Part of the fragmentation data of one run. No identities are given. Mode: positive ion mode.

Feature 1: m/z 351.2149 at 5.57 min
+++ (over 20%): 233.0777 349.2005 213.1515. ++ (5 to 20%): 261.2257 333.1959 149.0598 221.1095 235.0976 335.2220 249.2203 254.1766 180.0435 263.1071 109.0282 238.1917 335.2501 95.0504 234.0807.

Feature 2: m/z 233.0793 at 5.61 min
+++ (over 20%): 233.0770. ++ (5 to 20%): 217.1791 102.0296 145.1042. + (up to 5%): 101.0133 215.1801 79.9134 107.0744 189.1689 215.1211 97.0168 105.0596.

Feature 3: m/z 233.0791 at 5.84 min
+++ (over 20%): 233.0786. ++ (5 to 20%): 217.1942. + (up to 5%): 107.0232 190.0956 159.1149 119.0890.

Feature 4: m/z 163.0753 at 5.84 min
+++ (over 20%): 163.0779. ++ (5 to 20%): 105.0277.

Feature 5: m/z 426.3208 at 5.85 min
+++ (over 20%): 426.3185. ++ (5 to 20%): 408.3111 326.2306 424.2534 424.3113 291.1918 293.2141 308.2223 100.1051 212.1936 254.2012. + (up to 5%): 177.1195 409.3004 280.2325 95.0778 184.1392 282.2147 382.2858.

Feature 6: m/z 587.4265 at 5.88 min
+++ (over 20%): 291.1917 319.2256. ++ (5 to 20%): 292.1964 293.2069 318.2363 277.2138. + (up to 5%): 290.1839 320.2158 301.2174 177.1107 585.4151 197.1155 333.2086.

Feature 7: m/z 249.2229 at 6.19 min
+++ (over 20%): 249.2223. ++ (5 to 20%): 137.1355 161.1349 95.0463 107.0784 95.0569 215.1785 231.1904 233.2110 99.0785 150.1188 141.0672. + (up to 5%): 123.0886 127.1444.

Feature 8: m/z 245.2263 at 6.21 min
+++ (over 20%): 245.2298. ++ (5 to 20%): 135.1157 155.1107 161.1102 165.1601 107.0857 95.0933 124.0892 161.1309 201.1130 164.1424 189.1537 227.1540 133.0795 228.2341. + (up to 5%): 175.1342.

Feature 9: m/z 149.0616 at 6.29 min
+++ (over 20%): 149.0615. ++ (5 to 20%): 102.0595 105.0318 121.0983.

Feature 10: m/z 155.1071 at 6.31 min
+++ (over 20%): 109.1034 110.1035 95.0878 109.0838. ++ (5 to 20%): 119.0887 101.0634 91.0428 110.0839 111.0854.

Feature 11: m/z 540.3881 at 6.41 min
+++ (over 20%): 352.2854 227.1276 277.2173 295.2268 209.1183 353.2875. ++ (5 to 20%): 189.1120 308.2922 163.1135 228.1330 522.3771 279.2373 195.1393 191.1104 278.2199 296.2297 179.1464 260.1507.

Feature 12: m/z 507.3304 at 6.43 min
+++ (over 20%): 507.3286 505.3190. ++ (5 to 20%): 319.2246. + (up to 5%): 211.0943 317.2125 461.3037 490.3451 335.2163 461.3316 320.2373 327.2098 320.2221 173.1356 295.2215 421.2177 489.3891 133.0885 301.2114.

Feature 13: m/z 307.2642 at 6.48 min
+++ (over 20%): 307.2675 109.1046. ++ (5 to 20%): 95.0860 291.2052 305.2479 169.1287 289.1778 238.1889 151.1469 213.1763 233.1640 123.1125 97.1027 137.1214 262.1692 122.0576 151.1654 195.1211.

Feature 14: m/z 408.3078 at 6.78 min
+++ (over 20%): 408.3111 238.2162. ++ (5 to 20%): 406.2982 308.2183 291.2003 310.2355. + (up to 5%): 139.1134 239.2090 138.1331 100.1095 390.3053 284.2278 391.3404 290.2136 406.2638 292.2304 197.1181 239.1809.

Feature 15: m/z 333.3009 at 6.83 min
+++ (over 20%): 151.0960 333.3055 89.0628 149.0584 123.0486 105.0376. ++ (5 to 20%): 133.0874 127.1443 259.1916 113.1307 217.1997 93.0658 99.1183 183.2165 152.0984 265.2516 331.0918 107.0774.

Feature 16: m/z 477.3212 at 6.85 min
+++ (over 20%): 477.3184 335.2183 247.1313 317.2154. ++ (5 to 20%): 475.3017 183.1025 336.2171 248.1364 167.0675 317.1918 461.3273 278.2152 337.2392 259.1976 293.1968 195.1108 305.2205 301.2141.

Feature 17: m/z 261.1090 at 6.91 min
+++ (over 20%): 261.1109. + (up to 5%): 123.0618 175.1365 179.1099 225.1053 172.1010 189.1666 243.1651 217.1831 183.1400 224.1413 166.1306 175.1015 189.1127 149.1166 245.2061.

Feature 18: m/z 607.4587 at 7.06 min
+++ (over 20%): 295.2276 277.2171 296.2302 293.2138. ++ (5 to 20%): 589.4532 278.2234 189.1140 279.2310 435.3452 605.4283 417.3364 195.1388 489.3660 179.1451 571.4503 604.4407 335.2641 213.1516.

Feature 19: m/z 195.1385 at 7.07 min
+++ (over 20%): 195.1379. ++ (5 to 20%): 177.0481 83.0372 159.1244 177.1317 135.1182 149.1223 111.0633 131.0858. + (up to 5%): 122.1030.

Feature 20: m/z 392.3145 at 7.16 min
+++ (over 20%): 392.3167. ++ (5 to 20%): 293.2116 177.1236. + (up to 5%): 275.1998 100.1088 161.0944 294.2157 99.0807 165.1297 95.0525 195.1210 292.2228 390.2356 151.1184 185.1382 152.1049 209.1226 131.0867.

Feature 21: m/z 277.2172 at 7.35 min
+++ (over 20%): 277.2205 95.0864. ++ (5 to 20%): 243.2028 173.1296 191.1463 209.1717 179.1440 151.1312 177.1326 209.1281 248.0604 83.0865 91.0422 121.0731 241.1959 137.1352 81.0743 223.1689.

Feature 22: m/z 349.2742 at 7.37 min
+++ (over 20%): 349.2719. ++ (5 to 20%): 293.2090 119.0965 227.0803 347.2619. + (up to 5%): 105.0748 275.1869 140.0424 99.0811 151.0939 271.1773 139.1051 248.2081 159.1135 261.1866 275.2096 347.3326 129.0687.

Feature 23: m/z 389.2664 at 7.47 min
+++ (over 20%): 389.2658. ++ (5 to 20%): 95.0878 207.1720 307.1839 275.1936 99.0825. + (up to 5%): 215.0884 153.0879 109.0882 371.2001 215.1265 271.0974 387.2588 205.1624 387.2056 197.1049 313.2993 189.1039.

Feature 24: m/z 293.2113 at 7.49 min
+++ (over 20%): 277.2204 241.2027 277.1768 151.0999 275.1977 149.1337 223.1384 179.1489 195.1381 189.1147 181.1303 259.2187 157.0991. ++ (5 to 20%): 175.1266 93.0728 142.0903 231.2106 120.0889.

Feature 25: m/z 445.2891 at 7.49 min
+++ (over 20%): 301.2144. ++ (5 to 20%): 302.2177 445.2951 443.3367. + (up to 5%): 167.0681.

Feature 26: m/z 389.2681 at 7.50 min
+++ (over 20%): 389.2664 387.2475 335.3147 131.0796. ++ (5 to 20%): 112.0201 371.2843 332.2345 137.1350 234.1073 290.2188 145.1052 147.1169 370.2015 372.2789 235.2052 235.2349 354.3150 373.2816.

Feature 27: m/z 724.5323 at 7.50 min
+++ (over 20%): 277.2162 412.3049 278.2188 295.2281. ++ (5 to 20%): 413.2861 721.4963 706.5200 130.0512 722.4882 365.1404 252.1652 279.2241 722.5253 377.2547 707.5191 301.2108 296.2307. + (up to 5%): 163.1180.

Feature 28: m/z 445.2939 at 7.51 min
+++ (over 20%): 301.2149. ++ (5 to 20%): 445.2954 302.2169. + (up to 5%): 167.0682 443.3303.

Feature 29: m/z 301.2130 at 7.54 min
+++ (over 20%): 301.2098 225.2199 145.0842 254.1358 85.1049 137.1354 283.2445 99.1189 281.2080 115.0685. ++ (5 to 20%): 135.1190 245.2400 183.1069 213.1565 225.1713 299.2272 258.2482 89.0260.

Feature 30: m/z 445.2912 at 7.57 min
+++ (over 20%): 301.2066 445.2949 443.3310 302.2202. ++ (5 to 20%): 129.0862 313.2567 443.2579 287.1953 429.3500 428.3594 427.3789 167.0677 389.1506 411.3325 425.3604 427.3228 293.2085 189.1260.

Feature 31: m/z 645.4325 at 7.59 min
+++ (over 20%): 645.4319 250.1187 221.1154 335.2184 333.1990 263.1241 207.0989 195.0981 349.2017 237.1096. ++ (5 to 20%): 208.1072 643.4151 334.2063 247.1332 351.2102 627.4293 319.2220 223.0903.

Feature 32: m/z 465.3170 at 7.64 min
+++ (over 20%): 465.3224 295.2235. ++ (5 to 20%): 277.2056 463.3449 463.3021 449.3789 173.1084 463.4015 195.1109 335.1775 462.3303 309.1762 449.3251 279.1953 223.0926 99.0828 242.0793 450.3704.

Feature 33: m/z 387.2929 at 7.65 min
+++ (over 20%): 105.0370 123.0481. ++ (5 to 20%): 123.0277 106.0398 130.0480. + (up to 5%): 148.0612 291.2390 147.0958 207.1420 259.2095 95.0858 125.0435 107.0367 203.0243 290.2161 385.3405.

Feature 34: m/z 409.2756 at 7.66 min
+++ (over 20%): 409.2718 129.0909. ++ (5 to 20%): 93.0721 295.2266 375.3141 97.0982 126.0858 178.1204. + (up to 5%): 210.2226 407.3566 161.1069 111.1182 192.1393 209.2121 296.2337 104.9947 245.2272 247.1778.

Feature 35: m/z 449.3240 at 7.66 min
+++ (over 20%): 449.3211. ++ (5 to 20%): 277.2227 447.3217 259.1700 303.2379 280.2705 447.2696 333.2036 199.1234 431.3362 163.1019 293.2062 93.0749 165.0724 446.3448 431.2735 306.2481 279.2382.

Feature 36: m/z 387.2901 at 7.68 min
+++ (over 20%): 105.0377 123.0464. ++ (5 to 20%): 107.0323 387.2912 106.0446 124.0474 148.0645 103.0759 279.2290 271.1572 104.9948 305.2432 105.0812 124.9799. + (up to 5%): 102.0549 385.2260 125.0466 123.0112.

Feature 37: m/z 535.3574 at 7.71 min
+++ (over 20%): 535.3576 533.3704. ++ (5 to 20%): 224.1933 239.0841 517.4366 443.3532 241.1980 312.2411 107.0844 293.2159 421.2842 125.0517 178.1237 289.1837 281.1997 273.1857 247.2021 335.2387.

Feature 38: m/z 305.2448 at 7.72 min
+++ (over 20%): 303.1792 130.0734 145.0871 189.1119 155.1091 151.1165 257.1761 277.2641 289.1851 130.0547 165.1171 253.1630.

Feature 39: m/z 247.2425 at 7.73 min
+++ (over 20%): 247.2451 95.0817 109.1036 189.1207 91.0588. ++ (5 to 20%): 149.1368 163.1560 243.8967 135.1230 182.1183 121.0994 229.1274 206.1540 177.9593.

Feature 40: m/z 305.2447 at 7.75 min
+++ (over 20%): 305.2462 289.1891 235.1705 145.0860. ++ (5 to 20%): 95.0476 92.0494 164.0397 205.1306 259.1514 99.0849 225.1287 303.1066 176.1195 303.0059 208.1348 223.1369 288.2011 303.1491.

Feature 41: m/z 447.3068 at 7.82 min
+++ (over 20%): 303.2330 447.3008. ++ (5 to 20%): 304.2357 445.2423 303.1611 445.3358. + (up to 5%): 445.1688 167.0700 161.0896 166.0820 99.0829 305.2296 315.0796 389.1660.

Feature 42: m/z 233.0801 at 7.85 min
+++ (over 20%): 233.0783. ++ (5 to 20%): 189.0771 126.1535. + (up to 5%): 230.9597.

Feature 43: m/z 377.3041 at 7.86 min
+++ (over 20%): 377.3013. ++ (5 to 20%): 375.2655 99.0828 95.0899 250.2462 375.2086 149.0645. + (up to 5%): 165.1584 357.3143 100.0817 119.0836 163.0845 200.1204 204.1300 315.3017 280.2145 319.1870 308.2028.

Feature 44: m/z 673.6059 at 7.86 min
+++ (over 20%): 673.6130. ++ (5 to 20%): 599.5391 525.4574 247.1273 227.0809 375.2117 393.3268 204.1436 600.5506 117.0782 263.2341 670.4842 177.1628 503.4666 309.2796 501.4795 263.2756 297.2790.

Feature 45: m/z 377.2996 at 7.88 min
+++ (over 20%): 377.3033. ++ (5 to 20%): 375.2890. + (up to 5%): 375.1858 200.1189 360.2868 338.2842 375.2256 360.2685 375.1516 105.0377 207.1174 250.0963 361.3318 305.2317 123.0494 251.1499 278.2039 243.1104.

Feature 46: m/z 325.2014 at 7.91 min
+++ (over 20%): 325.2007 265.2575. ++ (5 to 20%): 283.2604 266.2567 283.2093 184.1711 111.0761 205.1550 269.1242 97.0962 163.1402 149.1363 125.1409 247.2268 91.0597 121.0925 141.0960 247.2443.

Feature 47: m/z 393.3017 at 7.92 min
+++ (over 20%): 263.1639. ++ (5 to 20%): 295.2120 219.1059 238.1380 275.1325 121.0986 223.1572 157.0994 194.1535 263.0979 274.1880 375.3048 376.2773 277.2070 352.3243 285.2570 375.3274 275.2037.

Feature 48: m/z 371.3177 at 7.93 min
+++ (over 20%): 95.0851 369.3412 279.2202 263.2300 132.0917 173.1117 215.1717 229.1666 337.3124 141.0847 269.2106 143.1022 213.1259 123.1150 105.0702 175.0899 287.2210 314.2252.

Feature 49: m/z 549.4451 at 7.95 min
+++ (over 20%): 277.2199 295.2266 237.2191 195.1390 173.1218 189.1106 296.2256 547.3928. ++ (5 to 20%): 278.2060 377.3380 99.0823 278.2239 249.2049 547.4517 165.1302 123.1151 251.2071 163.1008.

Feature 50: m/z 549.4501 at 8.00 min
+++ (over 20%): 277.2157 295.2258 189.1133 237.2198 195.1404 296.2297 179.1412 107.0871 547.3640. ++ (5 to 20%): 278.2207 377.3450 238.2266 547.4014 235.2066 177.1234 546.3846 93.0718 165.1271.

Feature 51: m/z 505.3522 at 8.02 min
+++ (over 20%): 505.3466 361.2705 362.2669. ++ (5 to 20%): 277.1978 221.1240 251.2012 295.2197 194.1154 303.2366 502.3215 503.3989 192.1413 503.3583 95.0798 235.2105 335.2615 150.1097 179.1498.

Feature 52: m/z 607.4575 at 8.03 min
+++ (over 20%): 277.2165 605.4360 328.2106 189.1103 605.4771 279.2316 295.2319 295.2115 173.1326 607.4543 605.3834 324.2135 293.2063 590.4662 109.1031 165.1243 306.2060 605.3303.

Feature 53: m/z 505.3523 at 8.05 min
+++ (over 20%): 361.2719 505.3510 503.3528 141.0222 220.1018 503.2747 82.8662. ++ (5 to 20%): 91.0534 277.1933 181.1201 162.0931 181.0486 199.1370 502.3565 105.0770 261.2301 147.1189 243.2118.

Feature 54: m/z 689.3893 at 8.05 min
+++ (over 20%): 337.1049 687.4831 375.2912 407.3333 479.2622. ++ (5 to 20%): 338.1154 687.4213 376.2959 686.4727 277.2194 337.0315 687.3508 280.2320 604.4327 673.4017 197.0076 408.3123 191.1208.

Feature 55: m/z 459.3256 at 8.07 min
+++ (over 20%): 459.3219. ++ (5 to 20%): 439.3496 457.3033 457.2730. + (up to 5%): 243.1432 427.3102 242.2215 303.2405 182.1213 95.0577 215.1931 355.2477 130.0748 229.1680 295.2208 301.2446 302.2125 451.5331.

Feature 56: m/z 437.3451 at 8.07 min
+++ (over 20%): 437.3427. ++ (5 to 20%): 119.0865. + (up to 5%): 435.2968 364.6734 253.1934 88.1102 174.1530 238.1492 200.1275 177.1329 98.0662 183.1189 282.2017 313.2218 435.3705 95.0851 228.1273 407.3020.

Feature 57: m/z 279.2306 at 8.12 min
+++ (over 20%): 277.2715 211.1587 162.0876 191.1724 147.1207 135.1209 109.1047 234.2271 261.2408 152.1380 239.1007 125.0888 167.1016 121.1053 196.1776 149.1363 277.1649 123.1119.

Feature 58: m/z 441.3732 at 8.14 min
+++ (over 20%): 441.3666. ++ (5 to 20%): 287.2475 95.0747 313.1840 299.2674 94.9992 217.1746 97.0570 180.1531 179.0561 425.4075 233.1861 164.1437 353.2798 183.0709 184.1352 284.2617 137.1289.

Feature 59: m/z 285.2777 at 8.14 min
+++ (over 20%): 285.2744. ++ (5 to 20%): 191.1759 89.0616 137.1289 248.2317 81.0726 143.1062 248.2506 98.0937 229.2085 243.1327 265.2517 182.1399 93.0624 181.1230 126.1313 266.2475 242.2088.

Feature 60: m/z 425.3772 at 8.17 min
+++ (over 20%): 243.2172 253.1844 423.2417 181.0014 172.1315 245.2338 289.2057 205.2038 286.2605 409.3272 241.1915 293.1188 159.1268 209.1924 221.1939 407.3683 394.3751 135.1152.

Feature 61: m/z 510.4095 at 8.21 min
+++ (over 20%): 228.1553 323.2901 510.4085 170.1173 229.1476 507.3661 508.3771 189.1060 410.3247 337.2687. ++ (5 to 20%): 246.1766 171.1118 324.2838 210.1844 324.3141 192.1291 213.1396 491.3492.

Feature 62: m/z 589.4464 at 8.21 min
+++ (over 20%): 306.2064 277.2129 295.2295 587.4329 307.2106 278.2216 279.2331 288.1893 289.1839 587.3918. ++ (5 to 20%): 189.1172 241.1995 97.0934 179.1445 259.2108 586.4444 278.1982 307.1510.

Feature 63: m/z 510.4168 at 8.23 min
+++ (over 20%): 323.2975 170.1163 228.1611 229.1646 507.3701 508.3542 324.2996 258.2063 493.3839 323.1948 295.2543. ++ (5 to 20%): 507.3250 310.2415 228.1227 292.2188 323.2417 153.0920 229.1346.

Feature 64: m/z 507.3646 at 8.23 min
+++ (over 20%): 507.3660 323.2881 170.1177 228.1601. ++ (5 to 20%): 251.2183 505.3711 505.3976 263.1599 277.2198 310.2355 210.1762 324.3097 229.1560 200.1286 121.0978 504.4044 213.1564 194.1017.

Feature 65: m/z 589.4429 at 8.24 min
+++ (over 20%): 277.2167 306.2082 587.4235 289.1713. ++ (5 to 20%): 295.2248 179.1370 189.1086 278.2243 307.1863 296.2296 279.2301 309.2318 308.1957 293.2155 291.1947 288.1990 173.1158 277.1580.

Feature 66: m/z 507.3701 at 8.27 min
+++ (over 20%): 507.3648 295.2593 504.3696 335.2625 228.1512 408.3156 353.2326 284.2025 505.2939 323.2947 229.1399 323.2567 213.1235 177.1113 488.3672 291.2079 347.2490 276.2258.

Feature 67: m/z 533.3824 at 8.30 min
+++ (over 20%): 533.3826. ++ (5 to 20%): 189.1163 251.2021 531.4084 251.1299 277.1974 364.3115 531.3644 530.4382 224.2065. + (up to 5%): 142.1153 195.1077 220.1131 530.4037 250.2317 306.2099 284.1484 167.1141.

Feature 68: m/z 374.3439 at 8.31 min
+++ (over 20%): 208.1309 99.0822 119.0500 185.1485 349.3443 134.0462.

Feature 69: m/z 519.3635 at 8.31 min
+++ (over 20%): 519.3669. ++ (5 to 20%): 222.1871 237.2022 517.3782 109.1034 517.3444 210.1950 374.2817 83.0892 264.2004 365.2336 504.3610 220.1460 295.2267 135.0572 499.3799 241.1985 125.0937.

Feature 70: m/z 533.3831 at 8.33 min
+++ (over 20%): 531.3782 251.2081 279.2395 251.1281 256.1870 194.1191 530.3698 234.1820 325.1653 531.3242 155.1021 167.1043 177.1340 273.1872 137.0590 289.2207 185.1614 285.1418.

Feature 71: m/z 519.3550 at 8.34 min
+++ (over 20%): 519.3567 517.3763 517.4116 279.2398. ++ (5 to 20%): 264.1828 325.3148 203.1387 516.3004 387.2780 373.2907 293.2062 267.1653 151.1117 211.1854 313.2108 466.4038 161.0539 332.3003.

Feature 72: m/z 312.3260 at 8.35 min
+++ (over 20%): 312.3233. ++ (5 to 20%): 293.2108 159.1020 271.1447 219.2074 310.2888 97.0834 121.1077 296.2190. + (up to 5%): 95.0506 84.0559 155.1061 223.1103 83.0289 179.1116 265.2050 277.2087 189.1112.

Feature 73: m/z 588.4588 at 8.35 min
+++ (over 20%): 306.2056. ++ (5 to 20%): 335.2209 289.1867 288.1992 586.4244 209.1705 295.2179 307.1866 277.2163 333.1984 585.4064 585.4302 335.1680 279.2148 375.3267 251.2103 169.1600 290.1814.

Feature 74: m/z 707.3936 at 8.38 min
+++ (over 20%): 707.3956. ++ (5 to 20%): 705.5198 705.5594 651.3399 427.2977 337.1042 705.4713 365.1278 652.3431 279.2330 251.2125 277.2074 297.0227 704.5504 394.3336. + (up to 5%): 633.3103 304.1902 189.1137.

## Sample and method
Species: Homo sapiens
Mass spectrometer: maXis
Sample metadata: material: skin swab; treatment: decomposition of donor body outdoors; method: reverse phase C18, positive ESI, maXis II; extract: 80% methanol; clinical group: deceased
Data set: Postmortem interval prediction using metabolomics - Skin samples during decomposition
